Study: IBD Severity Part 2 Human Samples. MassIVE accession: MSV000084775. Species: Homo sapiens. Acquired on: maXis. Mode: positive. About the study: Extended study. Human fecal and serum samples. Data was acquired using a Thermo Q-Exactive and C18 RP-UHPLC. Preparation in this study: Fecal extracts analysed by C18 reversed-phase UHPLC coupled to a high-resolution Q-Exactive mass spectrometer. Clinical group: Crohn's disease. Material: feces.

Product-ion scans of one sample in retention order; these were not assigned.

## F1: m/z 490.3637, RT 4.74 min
peak_mz: 89.0590; 133.0868; 135.0825; 147.0817; 147.1165; 152.0638; 161.1323; 174.0728; 177.1134; 196.0947; 215.1815; 255.2138; 273.2215; 274.2258; 383.2920; 412.3212; 413.3257; 443.3146
I: 25; 15; 24; 13; 10; 10; 21; 10; 17; 10; 9; 36; 100; 24; 14; 36; 21; 15

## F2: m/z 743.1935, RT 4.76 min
peak_mz: 80.0550; 89.0596; 102.0677; 124.0813; 133.0864; 144.0788; 146.0936; 155.0991; 166.0904; 168.1073; 175.0885; 177.1125; 188.1028; 199.1256; 210.1159; 219.1191; 221.1405; 254.1440
I: 12; 42; 22; 18; 100; 16; 24; 13; 32; 12; 11; 60; 31; 18; 33; 12; 34; 11

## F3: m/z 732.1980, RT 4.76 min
peak_mz: 89.0598; 102.0681; 117.0903; 124.0809; 131.0745; 133.0863; 144.0777; 146.0950; 155.0991; 166.0896; 177.1118; 188.1035; 199.1262; 219.1218; 221.1161; 221.1420; 232.1288; 265.1637
I: 50; 28; 16; 50; 15; 100; 24; 28; 35; 24; 75; 27; 18; 18; 14; 26; 22; 15

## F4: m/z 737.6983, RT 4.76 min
peak_mz: 89.0600; 102.0685; 124.0810; 133.0853; 134.0913; 144.0753; 146.0932; 155.0981; 166.0880; 175.0932; 177.1136; 188.1041; 210.1153; 221.1390; 232.1349; 254.1438; 265.1441; 265.1610
I: 50; 18; 20; 100; 11; 19; 24; 22; 34; 13; 42; 19; 15; 22; 14; 14; 10; 11

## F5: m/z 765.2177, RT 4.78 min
peak_mz: 87.0445; 89.0602; 102.0681; 117.0907; 124.0806; 133.0860; 146.0934; 155.0986; 166.0898; 175.0941; 177.1124; 188.1056; 190.1199; 199.1249; 221.1386; 232.1301; 243.1503; 265.1667
I: 12; 51; 13; 17; 51; 98; 27; 35; 23; 16; 100; 19; 11; 23; 19; 14; 16; 12

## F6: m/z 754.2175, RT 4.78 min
peak_mz: 89.0603; 102.0676; 124.0805; 133.0862; 134.0898; 146.0952; 155.0973; 166.0910; 177.1125; 188.1049; 190.1171; 199.1287; 210.1172; 219.1246; 221.1387; 243.1519; 265.1656; 353.2166
I: 57; 34; 26; 100; 9; 29; 9; 10; 87; 9; 12; 22; 14; 8; 26; 21; 20; 9

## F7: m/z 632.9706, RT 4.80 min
peak_mz: 73.0291; 80.0553; 87.0443; 89.0601; 102.0679; 117.0912; 124.0809; 131.0707; 133.0863; 134.0891; 144.0776; 146.0940; 155.0994; 166.0907; 168.1074; 177.1132; 188.1046; 221.1387
I: 19; 22; 17; 81; 32; 7; 45; 8; 100; 9; 26; 20; 7; 17; 8; 39; 13; 12

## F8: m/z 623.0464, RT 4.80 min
peak_mz: 73.0288; 80.0553; 87.0443; 89.0600; 102.0679; 124.0810; 133.0869; 144.0778; 146.0932; 177.1132; 393.9728; 415.9759; 455.9872; 475.9939; 477.9899; 540.0066; 541.0093; 558.0162
I: 21; 17; 12; 65; 28; 33; 61; 15; 12; 17; 11; 15; 18; 23; 42; 100; 10; 35

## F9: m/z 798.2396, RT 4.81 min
peak_mz: 87.0463; 89.0602; 102.0674; 117.0919; 124.0826; 133.0864; 146.0937; 155.0993; 168.1082; 177.1126; 188.1019; 199.1248; 210.1164; 221.1391; 232.1302; 254.1450; 265.1659; 353.2130
I: 9; 36; 13; 9; 12; 100; 25; 19; 9; 44; 15; 16; 9; 32; 8; 7; 24; 9

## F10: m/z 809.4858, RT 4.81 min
peak_mz: 89.0601; 102.0674; 117.0927; 124.0821; 133.0860; 144.0771; 146.0929; 155.1001; 166.0907; 168.1099; 177.1123; 188.1036; 190.1173; 199.1277; 221.1404; 243.1488; 265.1654; 353.2150
I: 45; 18; 8; 8; 100; 11; 10; 14; 14; 17; 52; 13; 12; 10; 38; 14; 21; 8

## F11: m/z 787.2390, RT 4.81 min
peak_mz: 89.0604; 102.0682; 124.0821; 133.0862; 144.0772; 146.0956; 155.0985; 161.1177; 168.1074; 175.0987; 177.1124; 188.1016; 210.1186; 221.1378; 243.1519; 265.1627; 271.1510; 309.1925
I: 44; 27; 20; 100; 14; 28; 25; 13; 22; 16; 60; 12; 12; 28; 14; 20; 11; 10

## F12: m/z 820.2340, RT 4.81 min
peak_mz: 89.0601; 117.0944; 124.0812; 133.0856; 155.1004; 161.1158; 166.0903; 175.0933; 177.1130; 188.1029; 190.1187; 199.1259; 210.1144; 221.1413; 243.1503; 254.1427; 265.1643; 309.1886
I: 42; 11; 22; 100; 23; 11; 12; 16; 77; 15; 21; 11; 16; 25; 17; 12; 22; 11

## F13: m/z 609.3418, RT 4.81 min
peak_mz: 73.0310; 80.0551; 89.0593; 102.0687; 124.0778; 133.0862; 144.0793; 155.0999; 168.1044; 177.1125; 180.1019; 181.1045; 182.0813; 287.1418; 303.1696; 304.1751; 484.2438; 485.2526
I: 3; 4; 11; 12; 10; 13; 3; 3; 3; 9; 100; 9; 4; 4; 26; 8; 5; 4

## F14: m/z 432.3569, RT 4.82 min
peak_mz: 84.0808; 105.0665; 112.0762; 124.1108; 146.0253; 147.1176; 159.1183; 180.1044; 207.1118; 239.1396; 245.0405; 255.2063; 273.2227; 317.1335; 334.1225; 414.3376; 415.3406; 416.3411
I: 6; 4; 38; 7; 4; 6; 5; 8; 10; 5; 4; 6; 8; 5; 4; 100; 39; 9

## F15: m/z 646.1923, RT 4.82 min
peak_mz: 73.0291; 80.0549; 87.0441; 89.0600; 102.0678; 111.0733; 117.0900; 124.0813; 131.0693; 133.0861; 134.0892; 144.0773; 146.0951; 155.1000; 166.0911; 168.1073; 177.1128; 221.1374
I: 17; 17; 21; 80; 48; 9; 9; 36; 9; 100; 7; 21; 19; 9; 9; 7; 38; 18

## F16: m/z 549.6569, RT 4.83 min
peak_mz: 58.0419; 73.0288; 80.0548; 87.0444; 89.0602; 102.0679; 124.0809; 133.0864; 144.0769; 146.0942; 166.0908; 177.1130; 299.1763; 300.1838; 301.1874; 424.2595; 425.2677; 426.2721
I: 7; 44; 24; 20; 100; 34; 28; 67; 10; 12; 7; 24; 44; 89; 16; 14; 23; 7

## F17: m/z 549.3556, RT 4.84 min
peak_mz: 73.0282; 89.0598; 102.0680; 124.0807; 133.0858; 177.1118; 299.1752; 300.1830; 301.1876; 302.1881; 424.2579; 425.2664; 426.2704
I: 5; 8; 3; 3; 9; 3; 52; 100; 18; 2; 9; 16; 6

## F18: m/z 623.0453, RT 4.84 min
peak_mz: 269.9359; 331.9510; 393.9684; 413.9763; 415.9744; 455.9877; 475.9935; 477.9885; 540.0062; 541.0063; 558.0162
I: 5; 7; 14; 8; 13; 13; 14; 30; 100; 11; 20

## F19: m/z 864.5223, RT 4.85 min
peak_mz: 89.0613; 102.0679; 117.0915; 124.0777; 131.0711; 133.0855; 146.0941; 155.0998; 161.1161; 175.0954; 177.1125; 178.1187; 190.1210; 199.1257; 221.1374; 265.1701; 309.1867; 459.2680
I: 31; 11; 13; 11; 13; 100; 15; 43; 13; 11; 59; 11; 16; 17; 41; 36; 14; 14

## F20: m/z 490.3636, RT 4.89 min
peak_mz: 100.0746; 121.0683; 133.0913; 135.0816; 147.1160; 161.1323; 233.0717; 255.2100; 273.2195; 274.2252; 383.2904; 384.2962; 412.3203; 413.3167; 430.3289; 431.3362; 472.3405; 473.3486
I: 11; 11; 11; 10; 18; 20; 9; 39; 69; 24; 29; 10; 52; 20; 100; 34; 22; 9

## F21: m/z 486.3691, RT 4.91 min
peak_mz: 73.0278; 121.0629; 133.0997; 135.0821; 147.1162; 161.0966; 161.1325; 165.0898; 179.1057; 203.1407; 255.2112; 273.2193; 383.2920; 412.3180; 413.3192; 430.3282; 431.3344; 472.3407
I: 6; 5; 5; 5; 4; 7; 21; 4; 5; 4; 21; 50; 36; 28; 5; 100; 10; 19

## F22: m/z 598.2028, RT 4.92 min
peak_mz: 80.0544; 89.0586; 102.0673; 124.0803; 133.0857; 144.0761; 146.0918; 155.0976; 166.0904; 168.1073; 177.1128; 188.1036; 190.1184; 210.1154; 221.1376; 232.1287; 254.1397; 595.3431
I: 11; 52; 51; 45; 100; 30; 42; 16; 21; 33; 58; 22; 13; 16; 18; 28; 12; 35

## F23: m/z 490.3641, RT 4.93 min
peak_mz: 121.0640; 161.0964; 161.1331; 162.1378; 165.0914; 178.1229; 255.2101; 256.2166; 273.2211; 274.2250; 383.2947; 384.2982; 394.3100; 412.3206; 413.3241; 430.3319; 431.3352; 472.3416
I: 8; 11; 26; 5; 7; 8; 26; 9; 64; 13; 34; 11; 5; 27; 12; 100; 29; 13

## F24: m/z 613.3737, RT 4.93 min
peak_mz: 73.0271; 80.0555; 89.0599; 102.0682; 117.0905; 124.0820; 126.0909; 133.0865; 144.0769; 146.0955; 166.0915; 177.1110; 180.1023; 181.1041; 210.1154; 221.1373; 305.1881
I: 2; 2; 12; 5; 3; 4; 3; 12; 2; 2; 2; 8; 100; 11; 3; 2; 11

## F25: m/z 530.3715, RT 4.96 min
peak_mz: 89.0592; 110.0719; 111.0734; 144.0776; 156.0770; 157.0788; 187.1478; 229.1619; 297.2179; 321.2570; 339.2673; 340.2721; 448.3301; 466.3411; 494.3366; 495.3415; 512.3480; 513.3526
I: 4; 45; 5; 3; 100; 10; 4; 4; 3; 4; 5; 4; 5; 6; 36; 12; 46; 19

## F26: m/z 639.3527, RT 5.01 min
peak_mz: 89.0587; 120.0817; 168.0666; 180.1027; 181.1046; 289.1674; 305.1880; 347.1596; 348.1570; 470.2652; 471.2726; 493.7422; 498.2052; 515.1917; 557.2111; 575.2219; 596.1787; 599.2971
I: 5; 3; 9; 100; 11; 3; 11; 50; 12; 12; 7; 3; 3; 3; 5; 4; 3; 4

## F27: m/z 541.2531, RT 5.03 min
peak_mz: 95.0494; 102.0690; 133.0873; 180.1059; 405.9860; 417.1012; 419.2209; 437.2262; 445.3099; 453.1909; 463.2166; 464.2132; 481.2198; 482.2228; 499.2337; 523.2354; 524.2515; 539.2602
I: 5; 6; 4; 4; 5; 4; 6; 17; 4; 4; 10; 5; 100; 36; 11; 28; 9; 4

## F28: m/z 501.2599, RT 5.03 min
peak_mz: 95.0486; 119.0859; 137.0591; 145.0634; 157.1019; 169.1014; 209.1362; 213.1631; 243.1400; 247.1522; 265.1588; 275.1434; 307.2046; 345.1851; 353.2090; 363.1909; 377.2112; 483.3212
I: 100; 18; 20; 19; 20; 35; 24; 20; 22; 18; 18; 19; 23; 21; 18; 20; 19; 22

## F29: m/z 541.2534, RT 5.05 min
peak_mz: 271.1315; 312.1504; 426.1204; 437.2296; 438.2400; 455.2086; 463.2059; 481.2174; 482.2236; 483.2366; 499.2340; 505.2212; 521.2811; 523.2335; 539.3630
I: 9; 8; 12; 19; 18; 15; 14; 100; 39; 8; 11; 11; 12; 37; 12

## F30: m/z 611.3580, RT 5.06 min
peak_mz: 148.0786; 150.0910; 151.0957; 166.0858; 168.1017; 169.1045; 233.1649; 275.1750; 276.1766; 283.1355; 291.1689; 293.1866; 294.1906; 303.1689; 316.0580; 319.1610; 331.1690; 470.2776
I: 3; 24; 3; 8; 88; 5; 3; 43; 7; 3; 3; 100; 25; 4; 3; 4; 3; 4
